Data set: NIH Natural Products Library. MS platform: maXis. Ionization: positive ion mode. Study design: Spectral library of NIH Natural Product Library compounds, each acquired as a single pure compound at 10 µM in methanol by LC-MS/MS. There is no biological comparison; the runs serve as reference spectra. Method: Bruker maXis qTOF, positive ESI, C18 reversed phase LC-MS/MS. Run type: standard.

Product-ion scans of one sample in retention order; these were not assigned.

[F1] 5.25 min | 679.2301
{"mzs": [672.276, 636.036, 622.402, 565.129, 541.864, 505.340, 497.079, 443.076, 415.988, 409.178, 408.834, 395.064, 367.415, 364.146, 226.950, 225.006, 214.191, 175.026],
 "intensities": [946, 818, 746, 982, 746, 836, 746, 728, 800, 800, 728, 1000, 728, 982, 855, 728, 946, 728]}

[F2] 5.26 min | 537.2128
{"mzs": [517.222, 454.184, 442.197, 439.240, 438.232, 402.213, 401.227, 394.123, 357.861, 355.020, 336.007, 320.916, 301.219, 294.022, 276.058, 251.031, 174.211, 165.056],
 "intensities": [290, 233, 307, 233, 1000, 188, 256, 188, 256, 188, 256, 244, 233, 227, 193, 278, 290, 222]}

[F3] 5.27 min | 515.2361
{"mzs": [430.110, 416.256, 406.134, 337.153, 320.194, 319.197, 297.026, 295.023, 279.032, 274.051, 249.026, 201.216, 184.155, 181.135, 143.009, 121.830, 112.078, 104.904],
 "intensities": [393, 580, 439, 365, 374, 1000, 439, 355, 393, 439, 411, 421, 580, 383, 430, 617, 355, 617]}

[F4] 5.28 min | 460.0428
{"mzs": [404.138, 384.197, 363.136, 362.148, 361.147, 360.191, 360.147, 298.926, 294.695, 290.039, 273.063, 272.994, 267.198, 263.079, 253.043, 244.104, 232.856, 150.054],
 "intensities": [113, 153, 138, 291, 123, 99, 1000, 123, 222, 138, 172, 163, 227, 202, 84, 271, 94, 232]}

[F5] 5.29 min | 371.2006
{"mzs": [301.073, 289.043, 283.260, 278.347, 271.139, 269.263, 268.263, 258.317, 240.017, 219.906, 211.205, 197.851, 181.062, 155.997, 155.056, 152.895, 123.112, 109.102],
 "intensities": [108, 189, 137, 87, 122, 134, 1000, 128, 148, 195, 125, 142, 125, 105, 137, 99, 96, 108]}

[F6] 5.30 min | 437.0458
{"mzs": [404.923, 380.120, 374.129, 359.251, 342.881, 339.169, 337.123, 303.122, 284.014, 265.087, 241.095, 197.132, 177.067, 169.131, 169.043, 142.045, 125.014, 122.068],
 "intensities": [305, 254, 229, 263, 237, 1000, 313, 661, 322, 288, 313, 237, 390, 339, 297, 424, 347, 339]}

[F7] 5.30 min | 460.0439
{"mzs": [371.121, 362.139, 361.813, 360.141, 357.209, 351.330, 322.922, 287.155, 286.289, 283.179, 283.052, 248.122, 237.142, 217.906, 210.152, 139.016, 123.021],
 "intensities": [187, 281, 130, 1000, 295, 36, 273, 317, 79, 245, 309, 281, 331, 36, 302, 353, 360]}

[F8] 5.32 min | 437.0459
{"mzs": [379.216, 365.118, 363.944, 361.041, 341.931, 340.163, 339.162, 335.758, 304.113, 303.114, 261.052, 259.085, 250.183, 236.119, 229.777, 203.030, 169.084, 115.032],
 "intensities": [324, 333, 432, 306, 397, 306, 324, 306, 324, 1000, 451, 315, 378, 306, 306, 414, 324, 324]}

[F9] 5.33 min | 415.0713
{"mzs": [361.257, 318.200, 287.199, 269.189, 242.022, 221.099, 210.903, 161.063, 151.072, 147.084, 135.079, 133.075, 120.091, 119.084, 119.039, 118.079, 107.084, 103.052],
 "intensities": [87, 76, 83, 85, 85, 117, 97, 83, 103, 91, 99, 113, 302, 1000, 89, 109, 241, 83]}

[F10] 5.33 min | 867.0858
{"mzs": [579.100, 457.051, 456.176, 455.168, 454.167, 453.297, 453.166, 441.929, 433.898, 396.818, 391.897, 339.195, 331.019, 323.849, 308.956, 234.922, 228.812, 194.989],
 "intensities": [42, 43, 59, 264, 458, 42, 1000, 39, 43, 41, 43, 41, 40, 41, 44, 40, 52, 50]}

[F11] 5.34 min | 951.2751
{"mzs": [698.156, 537.390, 453.195, 438.191, 437.191, 435.965, 435.085, 432.180, 383.943, 347.926, 339.294, 335.685, 278.081, 271.099, 270.978, 270.696, 220.960, 135.076],
 "intensities": [88, 133, 121, 247, 1000, 126, 93, 102, 126, 90, 128, 88, 88, 95, 102, 124, 121, 114]}

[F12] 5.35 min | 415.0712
{"mzs": [413.247, 378.650, 152.081, 151.077, 135.080, 133.065, 129.052, 121.091, 120.089, 119.086, 117.069, 115.056, 107.085, 106.122, 105.071, 105.022, 103.059, 102.098],
 "intensities": [38, 48, 48, 139, 218, 104, 40, 40, 196, 1000, 41, 49, 227, 41, 115, 47, 46, 47]}
